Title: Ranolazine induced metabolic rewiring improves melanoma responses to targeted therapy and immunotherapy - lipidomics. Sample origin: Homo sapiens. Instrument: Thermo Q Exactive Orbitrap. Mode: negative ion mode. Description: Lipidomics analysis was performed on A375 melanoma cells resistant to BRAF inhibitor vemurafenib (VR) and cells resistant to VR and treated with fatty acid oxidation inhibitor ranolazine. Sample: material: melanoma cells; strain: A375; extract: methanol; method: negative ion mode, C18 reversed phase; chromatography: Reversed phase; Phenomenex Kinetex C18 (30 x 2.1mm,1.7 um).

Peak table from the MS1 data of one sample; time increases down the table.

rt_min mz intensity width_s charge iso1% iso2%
1.33 221.154 7.7e3 18 - - -
1.34 517.302 7.6e3 6 - - -
1.34 187.014 6.8e3 3 - - -
1.34 339.181 6.1e3 4 - - -
1.34 626.348 1.3e4 3 - - -
1.34 166.050 7.9e3 26 - - -
1.34 325.166 7.8e3 13 - - -
1.35 191.983 1.8e4 85 - - -
1.35 448.138 7.2e3 8 - - -
1.35 355.213 5.8e3 4 - - -
1.36 220.996 2.3e4 91 - - -
1.36 429.250 7.5e3 19 - - -
1.36 361.187 7.0e3 4 - - -
1.36 297.171 6.6e3 4 - - -
1.36 217.854 6.2e3 8 - - -
1.36 265.181 6.9e3 6 - - -
1.36 475.292 5.3e3 4 - - -
1.37 267.160 7.8e3 9 - - -
1.37 369.192 7.3e3 9 - - -
1.37 403.234 7.2e3 7 - - -
1.37 174.954 5.5e3 4 - - -
1.38 314.198 9.6e3 41 - - -
1.38 203.029 8.3e3 44 - - -
1.39 255.247 1.3e4 7 - - -
1.39 417.192 9.2e3 14 - - -
1.39 431.192 7.5e3 3 - - -
1.39 177.055 6.0e3 6 - - -
1.39 449.240 5.4e3 3 - - -
1.40 315.218 1.0e4 14 - - -
1.40 190.985 9.3e3 31 - - -
1.40 399.203 7.3e3 20 - - -
1.40 401.182 7.0e3 5 - - -
1.40 299.044 7.0e3 6 - - -
1.40 375.239 1.4e4 14 - - -
1.41 167.143 8.7e3 11 - - -
1.41 309.171 7.6e3 19 - - -
1.41 240.969 7.4e3 10 - - -
1.41 163.039 6.5e3 3 - - -
1.41 283.248 6.3e3 22 - - -
1.41 236.992 5.9e3 2 - - -
1.41 161.035 5.9e3 2 - - -
1.42 435.122 1.7e4 4 - - -
1.42 141.055 1.7e4 62 - - -
1.42 387.166 9.0e3 23 - - -
1.42 317.125 8.7e3 9 - - -
1.42 207.102 8.3e3 9 - - -
1.42 165.055 7.0e3 7 - - -
1.42 397.260 7.9e3 4 - - -
1.42 281.176 6.9e3 13 - - -
1.43 478.253 1.2e4 18 - - -
1.43 445.187 1.0e4 20 - - -
1.43 228.168 8.8e3 38 - - -
1.43 413.255 6.1e3 3 - - -
1.44 515.286 7.9e3 15 - - -
1.44 305.161 7.7e3 2 - - -
1.44 445.208 7.6e3 4 - - -
1.44 311.187 7.6e3 22 - - -
1.44 517.266 7.4e3 12 - - -
1.44 251.165 7.1e3 7 - - -
1.44 137.035 6.6e3 2 - - -
1.44 189.030 6.4e3 2 - - -
1.44 299.027 8.4e3 27 - - -
1.44 277.181 7.2e3 5 - - -
1.44 183.077 6.7e3 4 - - -
1.44 228.160 6.5e3 4 - - -
1.45 249.171 1.5e4 5 - - -
1.45 216.124 1.2e4 24 - - -
1.45 593.123 8.0e3 45 - - -
1.45 185.093 7.8e3 4 - - -
1.45 210.113 6.5e3 2 - - -
1.45 179.082 6.3e3 6 - - -
1.46 191.128 4.6e4 5 - - -
1.46 147.065 1.8e4 4 - - -
1.46 189.113 1.1e4 5 - - -
1.46 247.119 1.0e4 7 - - -
1.46 319.177 1.0e4 3 - - -
1.46 146.081 9.6e3 4 - - -
1.46 228.124 9.5e3 4 - - -
1.46 198.113 9.5e3 9 - - -
1.46 391.198 8.9e3 10 - - -
1.46 311.150 8.0e3 3 - - -
1.46 163.060 7.7e3 2 - - -
1.46 195.066 7.7e3 5 - - -
1.46 174.113 7.6e3 9 - - -
1.46 202.108 7.2e3 4 - - -
1.46 177.113 2.1e4 5 - - -
1.46 207.123 2.0e4 5 - - -
1.46 231.124 1.1e4 15 - - -
1.46 235.155 1.1e4 4 - - -
1.46 205.144 1.0e4 4 - - -
1.46 205.108 9.4e3 4 - - -
1.46 517.302 8.8e3 4 - - -
1.46 373.224 8.5e3 13 - - -
1.46 462.964 8.2e3 2 - - -
1.46 275.114 8.1e3 4 - - -
1.46 195.113 8.0e3 5 - - -
1.46 207.114 7.4e3 4 - - -
1.46 163.097 7.3e3 2 - - -
1.46 199.108 7.3e3 3 - - -
1.46 289.166 7.3e3 7 - - -
1.46 130.058 6.8e3 5 - - -
1.47 418.974 1.9e4 3 - - -
1.47 255.247 1.3e4 2 - - -
1.47 175.097 1.2e4 7 - - -
1.47 191.092 1.0e4 4 - - -
1.47 177.076 9.2e3 2 - - -
1.47 189.076 9.0e3 3 - - -
1.47 133.049 8.9e3 3 - - -
1.47 233.103 8.8e3 6 - - -
1.47 265.166 7.7e3 3 - - -
1.47 226.108 7.1e3 3 - - -
1.47 203.129 7.0e3 3 - - -
1.47 248.973 6.0e3 4 - - -
1.48 141.054 1.5e4 4 - - -
1.48 186.121 1.4e4 109 - - -
1.48 200.092 7.9e3 7 - - -
1.48 198.077 7.2e3 3 - - -
1.48 175.061 6.3e3 2 - - -
1.48 392.977 9.9e3 3 - - -
1.48 166.050 8.0e3 8 - - -
1.49 788.546 1.4e4 57 1 69 -
1.49 170.081 1.3e4 44 - - -
1.50 487.650 8.1e4 3 2 42 -
1.50 255.246 1.2e4 5 - - -
1.50 249.150 8.6e3 22 - - -
1.50 317.197 8.5e3 20 - - -
1.50 267.160 7.5e3 4 - - -
1.50 287.223 1.8e4 52 - - -
1.50 429.249 7.9e3 5 - - -
1.51 473.276 1.0e4 31 - - -
1.51 426.023 9.1e3 4 - - -
1.51 212.849 7.9e3 3 - - -
1.51 283.248 6.7e3 8 - - -
1.51 212.129 6.7e3 3 - - -
1.52 216.998 1.0e4 3 - - -
1.52 1055.764 9.8e3 3 - - -
1.52 415.270 6.5e3 3 - - -
1.52 161.035 5.9e3 5 - - -
1.52 519.281 8.1e3 6 - - -
1.52 277.145 6.9e3 5 - - -
1.53 533.297 8.7e3 8 - - -
1.54 255.246 1.4e4 7 - - -
1.54 141.054 1.4e4 3 - - -
1.54 127.075 7.7e3 41 - - -
1.54 167.143 7.6e3 12 - - -
1.54 371.244 1.5e4 30 - - -
1.54 231.978 9.7e3 45 - - -
1.54 147.019 7.1e3 9 - - -
1.54 325.166 6.9e3 6 - - -
1.55 232.975 8.4e4 4 - - -
1.55 1206.444 8.4e3 4 - - -
1.55 228.160 6.7e3 4 - - -
1.56 292.026 1.8e4 4 - - -
1.56 282.958 8.1e3 5 - - -
1.56 433.244 7.7e3 3 - - -
1.56 441.250 6.8e3 4 - - -
1.56 183.077 6.6e3 2 - - -
1.56 314.242 6.1e3 3 - - -
1.56 339.120 2.0e4 6 - - -
1.56 351.120 1.6e4 11 - - -
1.56 395.244 1.1e4 7 - - -
1.56 267.160 7.0e3 3 - - -
1.56 189.030 6.1e3 3 - - -
1.57 500.658 6.1e4 3 2 38 -
1.57 281.176 9.1e3 13 - - -
1.57 517.302 7.9e3 3 - - -
1.57 283.167 7.5e3 4 - - -
1.57 130.040 6.7e3 4 - - -
1.58 239.165 1.8e4 78 - - -
1.58 389.255 1.5e4 3 - - -
1.58 141.055 1.4e4 11 - - -
1.58 501.271 1.0e4 26 - - -
1.58 221.067 7.5e3 6 - - -
1.59 242.184 2.0e4 26 - - -
1.59 179.860 8.5e3 2 - - -
1.59 166.050 7.8e3 7 - - -
1.59 473.218 7.5e3 6 - - -
1.59 182.861 7.4e3 10 - - -
1.59 314.198 7.3e3 3 - - -
1.59 361.223 7.0e3 7 - - -
1.59 277.181 6.6e3 3 - - -
1.59 270.165 6.4e3 8 - - -
1.59 180.066 8.9e3 15 - - -
1.59 253.108 8.7e3 12 - - -
1.59 503.250 6.7e3 4 - - -
1.59 265.181 6.3e3 5 - - -
1.60 442.994 1.3e4 2 - - -
1.60 327.266 1.2e4 2 - - -
1.60 392.977 1.2e4 3 - - -
1.60 426.022 8.3e3 8 - - -
1.60 403.234 7.2e3 8 - - -
1.60 506.990 1.7e4 3 - - -
1.60 212.849 8.6e3 3 - - -
1.61 383.244 8.3e3 4 - - -
1.62 525.666 4.7e4 4 2 67 -
1.62 397.260 8.2e3 5 - - -
1.62 261.135 7.3e3 4 - - -
1.62 199.061 6.8e3 4 - - -
1.62 401.302 5.7e4 15 - - -
1.62 346.297 3.6e4 4 1 24 -
